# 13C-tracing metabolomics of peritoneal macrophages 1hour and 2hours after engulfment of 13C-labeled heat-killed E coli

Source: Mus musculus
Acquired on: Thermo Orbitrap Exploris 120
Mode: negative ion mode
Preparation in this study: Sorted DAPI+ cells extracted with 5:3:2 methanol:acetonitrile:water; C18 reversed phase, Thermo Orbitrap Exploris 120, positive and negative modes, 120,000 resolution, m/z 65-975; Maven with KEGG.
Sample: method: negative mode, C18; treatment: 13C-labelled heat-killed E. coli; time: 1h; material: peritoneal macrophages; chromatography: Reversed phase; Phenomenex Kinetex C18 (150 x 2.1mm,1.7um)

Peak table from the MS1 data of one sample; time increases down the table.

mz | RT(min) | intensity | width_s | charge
161.894 | 0.03 | 1.1e5 | 29 | -
117.929 | 0.05 | 2.2e5 | 2 | -
160.893 | 0.06 | 1.8e5 | 5 | -
143.916 | 0.07 | 2.0e5 | 5 | -
89.024 | 0.08 | 9.8e4 | 4 | -
80.917 | 0.09 | 3.7e5 | 4 | -
120.032 | 0.09 | 2.2e5 | 4 | -
78.919 | 0.09 | 3.7e5 | 2 | -
83.025 | 0.10 | 2.3e5 | 2 | -
159.894 | 0.10 | 1.8e5 | 2 | -
187.010 | 0.11 | 9.4e4 | 8 | 1
201.026 | 0.11 | 9.3e4 | 7 | -
80.917 | 0.11 | 3.7e5 | 2 | -
127.001 | 0.12 | 3.8e5 | 6 | -
217.003 | 0.13 | 3.4e5 | 2 | -
160.893 | 0.13 | 1.8e5 | 25 | -
98.025 | 0.13 | 9.1e4 | 15 | -
217.003 | 0.14 | 3.5e5 | 2 | -
143.916 | 0.14 | 1.9e5 | 4 | -
116.972 | 0.14 | 1.0e5 | 4 | -
159.894 | 0.15 | 1.6e5 | 3 | -
117.929 | 0.15 | 2.0e5 | 1 | -
78.919 | 0.17 | 3.7e5 | 3 | -
159.894 | 0.17 | 1.5e5 | 1 | -
194.906 | 0.18 | 3.2e5 | 5 | -
78.919 | 0.21 | 3.5e5 | 2 | -
127.001 | 0.22 | 3.7e5 | 2 | -
120.032 | 0.22 | 2.5e5 | 5 | -
159.894 | 0.22 | 1.6e5 | 11 | -
103.040 | 0.23 | 2.4e5 | 2 | -
89.024 | 0.23 | 1.0e5 | 9 | -
117.929 | 0.24 | 2.1e5 | 2 | -
194.906 | 0.25 | 3.1e5 | 2 | -
78.919 | 0.25 | 3.6e5 | 2 | -
217.003 | 0.25 | 3.3e5 | 3 | -
126.965 | 0.26 | 4.3e5 | 18 | -
127.001 | 0.26 | 3.6e5 | 2 | -
117.929 | 0.26 | 2.2e5 | 8 | -
158.893 | 0.26 | 9.5e4 | 10 | -
89.024 | 0.26 | 9.1e4 | 1 | -
217.003 | 0.28 | 3.2e5 | 3 | -
120.032 | 0.28 | 2.5e5 | 2 | -
78.919 | 0.29 | 3.5e5 | 2 | -
103.040 | 0.29 | 2.7e5 | 5 | -
127.001 | 0.29 | 3.8e5 | 2 | -
143.916 | 0.29 | 1.9e5 | 9 | -
156.895 | 0.29 | 1.3e5 | 3 | -
194.906 | 0.30 | 3.0e5 | 2 | -
120.032 | 0.30 | 2.4e5 | 4 | -
134.895 | 0.31 | 4.7e5 | 2 | -
127.001 | 0.31 | 3.7e5 | 2 | -
117.929 | 0.31 | 1.9e5 | 3 | -
116.972 | 0.33 | 9.7e4 | 9 | -
235.974 | 0.33 | 2.6e5 | 3 | -
156.895 | 0.33 | 1.4e5 | 5 | -
158.893 | 0.33 | 9.6e4 | 5 | -
127.001 | 0.34 | 3.6e5 | 2 | -
143.916 | 0.35 | 1.9e5 | 6 | -
120.032 | 0.36 | 2.5e5 | 3 | -
114.934 | 0.36 | 1.0e5 | 21 | -
78.919 | 0.38 | 3.5e5 | 5 | -
127.001 | 0.38 | 3.6e5 | 2 | -
117.929 | 0.39 | 2.2e5 | 2 | -
194.906 | 0.40 | 3.1e5 | 4 | -
159.894 | 0.40 | 1.6e5 | 14 | -
188.972 | 0.40 | 1.7e5 | 2 | -
156.895 | 0.40 | 1.4e5 | 2 | -
885.550 | 0.41 | 7.3e5 | 2 | 1
722.513 | 0.41 | 5.6e5 | 2 | 1
773.534 | 0.41 | 5.4e5 | 2 | 1
786.529 | 0.41 | 3.8e5 | 2 | 1
202.987 | 0.41 | 3.5e5 | 9 | -
819.518 | 0.41 | 3.5e5 | 2 | 1
750.545 | 0.41 | 3.4e5 | 2 | 1
788.545 | 0.41 | 3.4e5 | 2 | 1
810.529 | 0.41 | 3.3e5 | 2 | 1
766.540 | 0.41 | 3.1e5 | 2 | 1
748.529 | 0.41 | 2.7e5 | 2 | 1
838.561 | 0.41 | 2.7e5 | 2 | 1
747.518 | 0.41 | 2.6e5 | 2 | -
771.518 | 0.41 | 2.3e5 | 2 | 1
821.535 | 0.41 | 2.0e5 | 2 | 1
795.519 | 0.41 | 1.5e5 | 2 | 1
75.009 | 0.41 | 1.2e5 | 1 | -
823.550 | 0.41 | 1.2e5 | 2 | 1
164.896 | 0.41 | 1.1e5 | 15 | -
746.513 | 0.41 | 1.0e5 | 2 | -
812.546 | 0.41 | 1.0e5 | 2 | 1
817.503 | 0.41 | 9.7e4 | 2 | 1
187.010 | 0.41 | 9.7e4 | 12 | -
127.001 | 0.41 | 4.1e5 | 4 | -
217.003 | 0.41 | 3.5e5 | 8 | -
177.968 | 0.41 | 1.4e5 | 3 | -
158.893 | 0.41 | 9.3e4 | 3 | -
126.965 | 0.42 | 4.7e5 | 6 | -
201.026 | 0.42 | 9.0e4 | 10 | -
187.010 | 0.44 | 9.5e4 | 5 | 1
132.923 | 0.46 | 9.2e4 | 8 | -
141.017 | 0.46 | 5.3e5 | 7 | -
202.987 | 0.48 | 2.8e5 | 3 | -
